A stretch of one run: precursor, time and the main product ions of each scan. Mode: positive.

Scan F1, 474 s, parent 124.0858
**large [> 30 %]** 124.087
**small [≤ 5 %]** 116.969	110.079	107.061	84.044

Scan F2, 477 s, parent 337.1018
**large [> 30 %]** 337.104
**medium [5–30 %]** 335.128	298.916	244.847	224.134	184.895
**small [≤ 5 %]** 335.206	300.773	97.105

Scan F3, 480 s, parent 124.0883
**large [> 30 %]** 124.087
**medium [5–30 %]** 116.971
**small [≤ 5 %]** 96.937

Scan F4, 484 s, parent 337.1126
**large [> 30 %]** 308.907	298.312	296.257	282.271	267.881	204.892	193.098	107.083	95.086	80.950

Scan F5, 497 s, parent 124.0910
**large [> 30 %]** 124.087
**small [≤ 5 %]** 116.973	115.963	101.953	83.062

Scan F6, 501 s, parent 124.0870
**large [> 30 %]** 124.087
**medium [5–30 %]** 123.093
**small [≤ 5 %]** 124.002	123.963

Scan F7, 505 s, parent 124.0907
**large [> 30 %]** 124.088
**small [≤ 5 %]** 115.966	107.058	84.043	83.062

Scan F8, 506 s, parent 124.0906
**large [> 30 %]** 107.061	83.061
**medium [5–30 %]** 98.063	83.042

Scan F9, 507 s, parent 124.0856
**large [> 30 %]** 124.088
**small [≤ 5 %]** 84.056	83.063

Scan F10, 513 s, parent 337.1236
**large [> 30 %]** 335.072	326.912	252.871	202.956	199.052	197.864	192.214	190.909	117.967	109.104

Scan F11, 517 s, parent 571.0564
**large [> 30 %]** 571.052	568.568
**medium [5–30 %]** 564.854	526.904	329.347	300.287	248.079	140.954	95.087	81.031

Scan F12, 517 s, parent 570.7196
**large [> 30 %]** 570.724
**medium [5–30 %]** 569.019	568.566	283.280	282.281	257.322	215.146	190.904	184.890	157.105

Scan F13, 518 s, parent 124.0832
**large [> 30 %]** 116.972	115.962	91.948	83.054

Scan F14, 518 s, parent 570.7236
**large [> 30 %]** 570.718
**medium [5–30 %]** 568.575	337.939	336.942	300.307	282.284	253.299	215.150	200.957	175.137

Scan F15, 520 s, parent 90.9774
**large [> 30 %]** 88.005
**medium [5–30 %]** 90.978	87.985

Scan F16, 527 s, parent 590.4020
**large [> 30 %]** 590.405	588.551	587.550
**medium [5–30 %]** 587.487	424.724	352.800	310.329	264.265	226.957	175.131

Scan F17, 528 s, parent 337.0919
**large [> 30 %]** 335.037	333.373	321.296	278.140	200.952	130.123	122.075	97.100	90.976	85.040

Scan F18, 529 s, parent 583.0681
**large [> 30 %]** 299.135	247.833	117.090	80.946
**medium [5–30 %]** 581.051	389.824	252.868	228.815	227.799	157.103

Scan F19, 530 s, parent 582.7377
**large [> 30 %]** 579.673	409.280	380.212	369.795	299.139	280.263	248.864	244.164	228.145	117.091

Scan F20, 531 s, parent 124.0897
**large [> 30 %]** 124.087
**small [≤ 5 %]** 116.975	108.083	107.059	97.028	84.047	83.060

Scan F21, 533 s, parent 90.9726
**large [> 30 %]** 89.004	88.006
**medium [5–30 %]** 90.975	86.090

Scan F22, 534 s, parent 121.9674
**large [> 30 %]** 121.967
**medium [5–30 %]** 122.095	122.060	121.042

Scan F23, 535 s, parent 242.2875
**large [> 30 %]** 242.284
**medium [5–30 %]** 226.107
**small [≤ 5 %]** 184.894	175.034

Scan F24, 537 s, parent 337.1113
**large [> 30 %]** 331.142	321.324	310.098	307.871	214.078	200.818	170.028	138.910	90.974	80.946

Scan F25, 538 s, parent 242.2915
**large [> 30 %]** 238.875	178.959	135.081	131.087	107.964	90.976	85.099

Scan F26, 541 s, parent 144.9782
**large [> 30 %]** 121.966
**medium [5–30 %]** 144.982	131.962
**small [≤ 5 %]** 123.967	122.971	117.982

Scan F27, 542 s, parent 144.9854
**large [> 30 %]** 121.966
**medium [5–30 %]** 144.983	131.964
**small [≤ 5 %]** 123.969	121.943	103.959

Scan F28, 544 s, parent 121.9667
**large [> 30 %]** 121.967
**medium [5–30 %]** 77.037

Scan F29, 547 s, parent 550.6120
**large [> 30 %]** 464.963	464.222	453.082	438.831	299.353	298.320	216.925	212.041	190.905	155.104

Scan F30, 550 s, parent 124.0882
**large [> 30 %]** 124.087
**small [≤ 5 %]** 101.947

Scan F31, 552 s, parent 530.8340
**large [> 30 %]** 226.952
**medium [5–30 %]** 526.794	297.004	283.236	231.926	208.913	196.866	158.965	157.124	90.979

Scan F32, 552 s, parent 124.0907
**large [> 30 %]** 124.087
**medium [5–30 %]** 83.062
**small [≤ 5 %]** 115.957	84.040	82.067

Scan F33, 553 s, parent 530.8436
**large [> 30 %]** 226.950	190.902
**medium [5–30 %]** 510.781	352.968	266.207	236.077	208.911	184.889	158.961	90.976

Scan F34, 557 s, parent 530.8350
**large [> 30 %]** 226.956	90.978
**medium [5–30 %]** 528.150	296.992	262.264	190.904	184.889	158.966	135.011	131.030

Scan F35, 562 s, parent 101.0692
**large [> 30 %]** 101.070
**medium [5–30 %]** 98.008	91.000

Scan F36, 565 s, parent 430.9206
**large [> 30 %]** 226.952	90.977
**medium [5–30 %]** 429.313	428.309	332.988	192.904	184.894	91.980	82.945	79.055

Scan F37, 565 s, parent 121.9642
**large [> 30 %]** 121.967
**medium [5–30 %]** 80.942

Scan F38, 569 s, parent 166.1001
**large [> 30 %]** 166.101	124.087
**medium [5–30 %]** 138.104	126.088	125.073	121.967	120.079	84.959	83.058

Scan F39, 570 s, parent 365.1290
**large [> 30 %]** 363.279	226.951	184.888	158.963	90.977
**medium [5–30 %]** 321.136	307.195	297.088	111.058	80.947

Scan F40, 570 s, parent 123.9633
**large [> 30 %]** 123.965	108.068	82.978

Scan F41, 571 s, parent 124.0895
**large [> 30 %]** 124.087
**small [≤ 5 %]** 84.070	83.059

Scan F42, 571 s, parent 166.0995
**large [> 30 %]** 166.099	124.087
**medium [5–30 %]** 149.081	148.089	125.088	109.078	108.063	107.060	83.065

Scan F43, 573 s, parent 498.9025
**large [> 30 %]** 226.952
**medium [5–30 %]** 497.332	497.270	478.821	372.984	363.142	362.923	349.953	158.968	90.978

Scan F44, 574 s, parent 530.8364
**large [> 30 %]** 226.953	158.965
**medium [5–30 %]** 529.034	414.057	253.100	190.911	160.966	158.931	146.112	90.977

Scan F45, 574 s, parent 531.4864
**large [> 30 %]** 531.486	226.954
**medium [5–30 %]** 227.949	158.968	90.980
**small [≤ 5 %]** 529.452	488.995	403.128	362.927	223.984

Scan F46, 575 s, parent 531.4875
**large [> 30 %]** 531.487	226.953
**medium [5–30 %]** 158.964	90.976
**small [≤ 5 %]** 529.318	365.232	244.972	226.915	195.065	133.098

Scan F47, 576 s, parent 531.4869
**large [> 30 %]** 531.485	226.953
**medium [5–30 %]** 158.964	90.977
**small [≤ 5 %]** 493.037	362.921	303.945	226.922	163.148	120.014

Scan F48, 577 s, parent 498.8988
**large [> 30 %]** 226.953	158.964
**medium [5–30 %]** 496.836	496.340	496.292	468.940	429.869	284.808	184.891	90.977

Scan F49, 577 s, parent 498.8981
**large [> 30 %]** 226.952	158.964
**medium [5–30 %]** 497.187	362.920	294.937	252.884	227.964	184.887	141.069	90.978

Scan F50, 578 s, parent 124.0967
**large [> 30 %]** 83.061
**medium [5–30 %]** 79.932

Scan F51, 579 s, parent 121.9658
**large [> 30 %]** 121.966
**medium [5–30 %]** 122.094	122.073	120.967

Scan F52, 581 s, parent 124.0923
**large [> 30 %]** 118.944	84.040	83.058	82.065

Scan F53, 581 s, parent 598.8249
**large [> 30 %]** 362.923	226.951
**medium [5–30 %]** 596.601	596.374	460.868	408.960	294.938	226.912	158.963	90.977

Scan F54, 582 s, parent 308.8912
**large [> 30 %]** 307.201	264.958	240.968	238.910	175.035	158.960	157.992	107.967	90.978	80.951

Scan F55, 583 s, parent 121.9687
**large [> 30 %]** 121.968
**medium [5–30 %]** 80.932

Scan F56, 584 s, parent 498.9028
**large [> 30 %]** 226.953	90.975
**medium [5–30 %]** 362.926	343.157	284.818	252.874	184.877	162.060	159.969	158.962

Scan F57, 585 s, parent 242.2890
**large [> 30 %]** 242.286
**medium [5–30 %]** 195.935	125.033	107.967	90.975	85.100
**small [≤ 5 %]** 228.897	213.138	173.022

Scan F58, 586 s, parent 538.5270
**large [> 30 %]** 521.511	520.509	264.269
**medium [5–30 %]** 503.504	404.908	336.927	282.281	265.271	252.276	200.955

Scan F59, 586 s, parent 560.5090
**large [> 30 %]** 560.510	226.957	158.965
**medium [5–30 %]** 431.036	326.886	294.939	195.968	195.230	190.901	90.977

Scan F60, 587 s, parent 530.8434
**large [> 30 %]** 226.951	158.965	90.977
**medium [5–30 %]** 461.180	80.948
**small [≤ 5 %]** 375.011	327.008	227.955	184.892	82.951

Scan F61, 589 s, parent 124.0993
**large [> 30 %]** 107.061	78.969

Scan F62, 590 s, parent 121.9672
**large [> 30 %]** 121.966
**small [≤ 5 %]** 95.063	80.050

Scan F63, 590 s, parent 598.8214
**large [> 30 %]** 362.930	226.953	158.966
**medium [5–30 %]** 596.392	465.232	430.914	363.925	362.838	294.940	90.976

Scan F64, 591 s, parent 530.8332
**large [> 30 %]** 226.952
**medium [5–30 %]** 362.929	324.849	227.957	158.965	90.976
**small [≤ 5 %]** 529.281	294.931	270.981	256.925

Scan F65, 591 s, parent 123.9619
**large [> 30 %]** 107.060	84.026	79.947

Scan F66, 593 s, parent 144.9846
**large [> 30 %]** 121.966
**medium [5–30 %]** 144.983	131.962	123.967

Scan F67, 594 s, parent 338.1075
**large [> 30 %]** 338.112	135.004
**medium [5–30 %]** 278.112	272.975	268.998	200.983	200.954	181.077	163.156	90.981

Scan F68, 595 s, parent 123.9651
**large [> 30 %]** 123.962	83.059
**medium [5–30 %]** 108.083	107.066	82.066

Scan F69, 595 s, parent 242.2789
**large [> 30 %]** 90.977	85.100
**medium [5–30 %]** 184.889	172.980	141.166

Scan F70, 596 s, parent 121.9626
**large [> 30 %]** 121.966
**medium [5–30 %]** 120.329

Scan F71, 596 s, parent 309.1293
**large [> 30 %]** 309.132
**medium [5–30 %]** 291.235	288.115	243.025	198.104	175.033	172.973	158.965	107.967	106.951

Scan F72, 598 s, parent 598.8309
**large [> 30 %]** 362.927	226.954	158.966
**medium [5–30 %]** 596.590	460.871	430.915	302.819	294.943	102.920	90.977

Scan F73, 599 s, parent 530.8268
**large [> 30 %]** 226.953
**medium [5–30 %]** 528.426	464.955	363.931	294.921	227.959	158.966	90.976
**small [≤ 5 %]** 489.170	295.897

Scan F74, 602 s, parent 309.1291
**large [> 30 %]** 309.132
**medium [5–30 %]** 307.184	289.856	194.052	191.015	184.890	172.978	121.103	95.959	90.979

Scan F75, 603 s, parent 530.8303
**large [> 30 %]** 226.953
**medium [5–30 %]** 227.957	159.967	158.963	90.976
**small [≤ 5 %]** 396.923	256.956	160.137	159.053	139.113

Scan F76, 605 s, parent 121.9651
**large [> 30 %]** 121.966
**medium [5–30 %]** 98.945

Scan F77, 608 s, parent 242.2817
**large [> 30 %]** 242.284
**small [≤ 5 %]** 226.102	179.965	175.102	161.083	158.965	107.967	106.951	90.975	86.106

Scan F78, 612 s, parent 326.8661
**large [> 30 %]** 158.964	90.977
**medium [5–30 %]** 286.995	234.897
**small [≤ 5 %]** 258.895	246.081	238.960	203.065	189.009	149.010

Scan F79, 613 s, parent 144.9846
**large [> 30 %]** 121.966
**medium [5–30 %]** 144.981	131.963	123.966

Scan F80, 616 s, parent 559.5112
**large [> 30 %]** 420.811	352.892	284.908	226.952	216.925	216.898	184.890	158.964	152.984	90.975

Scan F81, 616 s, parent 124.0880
**large [> 30 %]** 124.088
**small [≤ 5 %]** 83.061

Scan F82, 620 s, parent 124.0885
**large [> 30 %]** 124.087
**small [≤ 5 %]** 122.099	108.060	107.064	106.064	83.062	82.065

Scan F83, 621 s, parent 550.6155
**large [> 30 %]** 298.347
**medium [5–30 %]** 412.919	345.234	326.884	321.847	296.335	226.954	219.070	140.066	90.977

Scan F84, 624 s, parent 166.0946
**large [> 30 %]** 166.097	124.087
**medium [5–30 %]** 151.052	149.080	147.089	126.071	124.062	121.972	84.043	82.941

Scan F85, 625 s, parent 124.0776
**large [> 30 %]** 83.059

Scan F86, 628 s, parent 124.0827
**large [> 30 %]** 107.058	84.055	83.059

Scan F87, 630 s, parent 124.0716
**large [> 30 %]** 121.968	84.080	83.061

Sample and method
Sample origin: Homo sapiens
MS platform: impact
This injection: method: C18 reverse phase, ESI positive, Maxis Impact HD; time: day 0; material: feces; clinical group: healthy; extract: ethanol-water (9:1)
Project: Malawi Legume Study
